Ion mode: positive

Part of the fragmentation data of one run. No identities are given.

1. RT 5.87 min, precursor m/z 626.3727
245.936 6
247.935 6
289.943 5
323.252 5
331.953 7
393.973 5
478.989 4
541.008 9
623.032 100
623.370 9
624.033 31
624.372 8
624.866 8
626.371 14

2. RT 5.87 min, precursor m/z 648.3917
89.059 21
159.117 21
215.129 17
245.072 10
285.209 11
301.159 10
307.262 20
323.257 26
486.375 10
488.361 13
629.406 13
645.399 28
646.381 28
648.389 100

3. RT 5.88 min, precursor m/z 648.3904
89.062 11
293.210 13
307.265 10
323.239 10
323.264 16
470.341 12
629.396 10
645.373 22
645.409 24
645.880 15
646.362 15
646.442 20
646.884 16
648.388 100

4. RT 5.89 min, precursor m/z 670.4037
89.058 18
133.085 16
208.137 14
239.138 14
307.261 20
627.388 17
628.390 14
649.426 15
667.396 34
667.924 26
668.378 20
668.431 26
668.895 23
670.403 100

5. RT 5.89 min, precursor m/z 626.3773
89.059 5
245.936 5
247.930 4
269.933 4
307.260 5
541.010 10
622.031 5
623.032 100
623.362 7
623.870 5
624.036 17
624.372 4
626.379 17

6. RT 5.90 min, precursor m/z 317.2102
86.097 6
149.128 6
185.132 7
195.095 7
226.133 7
239.170 8
261.259 6
269.248 5
272.207 5
273.202 5
296.694 6
299.197 5
299.258 6
317.207 100

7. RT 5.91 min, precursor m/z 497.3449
133.094 2
177.115 2
184.071 9
239.132 2
307.194 2
307.259 3
323.262 3
479.336 2
494.289 3
494.324 3
494.755 2
494.793 5
495.323 11
497.346 100

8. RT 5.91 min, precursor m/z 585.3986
87.044 3
89.061 3
155.104 4
189.114 5
283.182 3
307.257 6
323.259 4
459.291 3
582.281 3
582.344 40
582.850 23
583.351 25
583.852 5
585.397 100

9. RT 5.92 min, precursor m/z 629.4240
121.101 5
133.091 6
215.125 6
307.264 6
323.260 12
403.185 6
561.309 4
610.866 6
613.421 4
626.380 53
626.875 41
627.010 5
627.375 34
629.422 100

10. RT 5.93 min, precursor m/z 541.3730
133.088 4
149.095 3
199.128 3
231.050 3
263.241 2
329.186 2
357.222 2
371.235 2
521.349 3
538.321 14
538.836 4
539.318 31
539.828 6
541.371 100

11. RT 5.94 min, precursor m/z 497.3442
184.070 5
227.128 3
228.232 3
272.154 2
307.268 3
323.261 4
446.296 3
463.350 3
481.324 3
494.296 9
494.791 5
495.300 18
495.332 13
497.346 100

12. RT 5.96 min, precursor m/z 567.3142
105.070 3
211.101 5
212.103 3
239.147 4
277.096 4
323.255 4
379.223 5
393.223 6
394.232 4
449.249 5
564.324 6
565.329 9
565.365 9
567.316 100

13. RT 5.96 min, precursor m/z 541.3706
135.081 5
175.147 3
227.128 5
238.143 4
307.258 5
323.253 5
357.228 4
371.242 4
401.214 5
538.327 10
538.825 13
539.321 31
539.813 10
541.370 100

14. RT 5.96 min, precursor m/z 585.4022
81.068 3
133.087 7
153.128 3
177.106 4
227.201 4
261.218 5
266.168 3
279.230 3
582.348 37
582.849 29
583.289 6
583.354 40
583.840 13
585.398 100

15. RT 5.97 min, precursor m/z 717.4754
133.087 8
137.103 6
199.139 4
407.287 4
527.317 4
535.318 5
560.322 4
562.366 4
714.332 5
714.431 27
714.925 18
715.081 7
715.430 21
717.475 100

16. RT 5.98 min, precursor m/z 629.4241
89.061 3
133.086 6
159.105 3
167.107 2
177.113 4
199.146 3
227.200 3
307.262 4
612.386 3
626.375 25
626.880 18
627.377 17
627.873 8
629.423 100

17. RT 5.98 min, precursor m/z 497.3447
87.042 3
89.061 2
109.070 2
135.079 2
157.088 2
184.071 7
185.077 2
227.203 3
307.267 5
494.787 7
495.289 15
495.329 10
495.790 10
497.346 100

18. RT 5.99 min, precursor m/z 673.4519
133.085 5
137.134 4
159.109 3
161.131 5
307.264 5
467.318 6
468.332 3
483.301 4
485.299 3
670.401 24
670.900 16
671.355 4
671.433 11
673.449 100

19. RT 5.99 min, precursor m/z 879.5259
133.106 5
171.101 5
215.126 8
225.125 5
457.236 4
582.471 4
858.495 5
875.451 4
875.531 6
876.522 6
877.030 5
877.547 72
877.985 8
879.530 100

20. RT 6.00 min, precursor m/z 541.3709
89.059 3
177.114 2
227.129 2
227.199 8
307.262 3
323.256 3
357.227 2
371.243 2
401.215 2
538.324 10
538.828 5
539.324 15
539.813 3
541.371 100

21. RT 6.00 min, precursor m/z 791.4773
89.059 8
97.104 5
265.161 5
267.164 5
787.407 6
787.500 9
788.432 8
788.474 6
788.520 9
788.959 5
789.494 62
789.585 6
789.959 5
791.479 100

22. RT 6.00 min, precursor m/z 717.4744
133.088 5
147.080 5
307.270 5
337.204 6
371.225 5
407.251 5
455.335 5
661.403 5
713.922 5
714.427 23
714.931 12
715.358 5
715.437 15
717.478 100

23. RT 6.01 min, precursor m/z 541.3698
89.058 1
109.106 1
133.083 2
159.114 1
227.200 5
307.263 4
323.257 1
401.208 1
538.320 9
538.825 3
539.320 8
539.354 13
539.818 1
541.371 100

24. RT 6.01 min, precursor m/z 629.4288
133.088 4
189.111 3
193.123 2
227.197 3
307.265 4
323.253 2
608.403 3
626.373 11
626.878 9
627.306 2
627.379 13
627.688 3
627.870 4
629.424 100

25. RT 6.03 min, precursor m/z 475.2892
89.058 10
133.083 13
152.053 7
219.071 6
227.203 36
228.207 11
235.136 6
325.286 7
341.665 6
472.277 8
472.785 16
473.276 37
473.343 28
475.289 100

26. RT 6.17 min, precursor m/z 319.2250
105.035 6
105.071 6
125.059 4
135.115 7
143.105 6
193.122 6
217.083 6
232.140 4
259.150 8
300.133 5
301.224 5
317.128 4
317.206 6
319.224 100

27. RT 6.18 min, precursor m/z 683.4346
123.114 3
133.081 4
184.070 3
215.132 5
245.141 3
271.147 3
307.260 8
500.395 5
597.320 4
657.880 4
680.418 7
681.417 6
681.458 5
683.433 100

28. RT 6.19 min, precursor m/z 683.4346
128.115 2
133.079 2
167.116 2
184.074 2
215.102 2
215.126 3
307.263 4
518.403 2
519.409 2
597.326 4
680.381 2
680.921 3
681.414 6
683.432 100

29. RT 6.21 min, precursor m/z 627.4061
89.061 5
133.086 5
161.101 3
199.137 5
303.156 3
325.276 4
624.031 16
624.377 12
624.434 3
624.885 12
625.033 4
625.343 5
625.416 4
627.405 100

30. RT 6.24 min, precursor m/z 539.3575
149.137 2
177.112 2
189.120 1
233.065 1
325.275 5
325.319 2
326.283 1
343.182 1
495.347 1
536.322 4
536.379 1
536.825 3
537.345 9
539.355 100

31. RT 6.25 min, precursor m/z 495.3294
104.107 6
133.087 6
177.119 2
184.073 12
233.075 2
245.225 2
264.234 2
291.213 2
307.263 2
308.273 2
492.293 5
492.799 4
493.335 4
495.326 100

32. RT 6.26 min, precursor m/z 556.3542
80.055 3
89.059 8
133.086 14
177.111 8
210.112 4
221.137 5
243.151 3
461.267 3
545.361 4
553.347 21
553.843 6
553.876 4
554.334 9
556.350 100

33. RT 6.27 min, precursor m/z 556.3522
89.060 8
133.088 6
166.092 3
177.110 9
199.128 3
221.139 4
254.143 4
316.222 4
545.354 5
545.856 4
553.336 13
553.862 4
554.366 10
556.351 100

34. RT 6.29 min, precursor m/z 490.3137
89.061 12
133.085 8
166.090 4
177.111 8
188.103 4
221.137 3
254.147 3
479.316 3
487.303 10
487.360 7
487.804 12
488.303 3
488.365 4
490.312 100

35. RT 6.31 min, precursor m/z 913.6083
89.056 1
133.081 1
169.192 1
743.464 1
909.517 1
909.658 4
910.514 1
910.665 2
911.484 1
911.565 1
911.614 1
911.664 1
912.016 1
913.606 100

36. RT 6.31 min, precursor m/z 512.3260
89.059 9
133.085 10
144.079 4
166.091 6
177.110 4
210.118 3
221.140 3
327.198 3
501.825 3
509.320 11
509.828 4
510.313 6
510.353 5
512.324 100

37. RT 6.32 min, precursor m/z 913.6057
89.060 1
133.088 1
184.074 1
221.114 1
355.217 1
905.026 1
909.581 1
909.649 4
910.495 1
910.547 1
910.664 1
911.475 1
911.570 1
913.608 100

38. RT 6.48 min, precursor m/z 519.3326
517.371 100
519.331 15

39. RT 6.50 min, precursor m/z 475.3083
473.345 100
475.306 14

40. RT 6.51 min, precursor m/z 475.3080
89.060 8
133.085 5
473.344 100
475.308 35

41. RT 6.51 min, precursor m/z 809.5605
89.060 2
184.069 3
249.147 1
339.271 1
751.519 1
796.486 1
805.531 11
805.622 2
805.997 1
806.531 9
806.599 2
807.472 2
807.534 6
809.561 100

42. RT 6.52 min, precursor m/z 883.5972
89.058 1
133.083 1
199.134 1
317.214 1
437.247 1
495.328 1
717.362 1
879.547 1
879.644 2
880.049 1
880.542 1
881.512 3
881.570 2
883.596 100

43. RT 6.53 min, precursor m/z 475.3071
89.062 5
177.115 4
325.277 4
472.297 4
472.803 5
473.344 100
475.308 56

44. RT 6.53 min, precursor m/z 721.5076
89.061 3
101.060 1
111.114 1
149.100 1
184.071 2
215.125 1
419.220 2
687.441 1
717.462 6
717.955 5
718.479 15
718.964 1
719.488 8
721.507 100

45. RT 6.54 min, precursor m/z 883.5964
175.101 1
179.106 1
199.130 1
259.143 1
565.357 1
799.403 1
879.640 3
880.504 2
880.576 1
880.655 1
881.582 1
881.664 1
882.057 1
883.597 100

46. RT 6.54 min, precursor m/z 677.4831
89.058 1
133.086 3
177.114 1
283.209 1
353.243 1
411.277 1
671.378 1
673.454 4
673.925 5
674.453 16
674.901 2
675.456 7
675.891 1
677.481 100

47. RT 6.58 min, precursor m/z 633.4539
89.061 1
133.084 2
199.116 1
199.143 1
257.245 1
615.375 1
625.423 1
629.419 2
629.903 3
630.421 12
630.503 2
631.382 2
631.436 7
633.454 100

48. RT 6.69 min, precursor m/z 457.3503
89.061 4
133.084 4
191.181 1
207.164 1
207.180 2
227.124 1
229.158 1
232.176 1
233.151 2
267.174 1
439.354 1
455.287 1
455.348 5
457.350 100

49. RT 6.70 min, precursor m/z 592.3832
89.060 6
133.085 8
177.112 5
221.138 4
589.429 100
589.887 6
590.429 38
592.380 94

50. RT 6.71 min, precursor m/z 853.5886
89.060 1
227.133 1
245.137 1
341.311 1
342.312 1
464.297 1
505.286 1
849.509 1
849.639 2
850.524 1
850.637 1
851.496 1
851.569 1
853.585 100

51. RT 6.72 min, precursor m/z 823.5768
87.046 1
227.128 1
270.135 1
752.512 1
819.471 1
819.524 3
819.621 2
820.016 4
820.531 1
820.618 1
821.027 1
821.459 1
821.561 2
823.576 100

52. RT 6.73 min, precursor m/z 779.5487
133.086 1
177.112 1
221.137 1
270.313 1
775.489 6
775.574 1
775.993 12
776.494 4
776.583 2
776.996 2
777.450 1
777.500 1
777.968 1
779.549 100

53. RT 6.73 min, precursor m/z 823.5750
119.083 1
184.070 1
529.690 1
554.324 1
607.345 1
713.445 1
819.532 2
819.623 2
820.008 3
820.474 1
820.522 3
821.549 3
821.989 1
823.576 100

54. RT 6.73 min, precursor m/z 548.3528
89.060 12
133.085 9
177.112 6
545.351 12
545.402 84
545.875 5
546.405 36
548.353 100

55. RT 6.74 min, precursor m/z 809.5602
121.101 1
133.085 1
177.112 1
270.316 1
805.512 1
805.606 1
805.973 1
806.613 2
806.994 1
807.535 1
809.559 100

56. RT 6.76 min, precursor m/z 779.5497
85.102 1
89.060 1
133.088 1
283.270 1
321.244 1
775.485 3
775.598 2
775.993 6
776.076 1
776.500 3
776.609 1
777.514 1
777.581 1
779.549 100

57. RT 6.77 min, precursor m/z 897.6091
323.251 1
893.576 1
893.660 3
894.562 1
894.654 2
895.567 1
897.612 100

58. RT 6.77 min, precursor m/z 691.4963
87.044 1
89.059 3
133.085 1
177.113 2
221.136 2
271.269 1
283.260 1
687.435 1
687.943 17
688.443 10
688.942 3
689.447 3
689.948 1
691.495 100

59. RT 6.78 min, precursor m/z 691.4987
89.061 2
113.131 1
133.085 1
177.112 2
199.133 1
283.265 1
482.377 1
687.440 3
687.939 17
688.446 11
688.946 4
689.418 2
689.475 3
691.497 100

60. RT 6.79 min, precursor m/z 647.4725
89.060 1
133.087 2
177.113 2
184.074 1
283.262 2
290.160 1
321.256 1
643.413 1
643.914 19
644.353 1
644.415 14
644.920 3
645.458 5
647.468 100
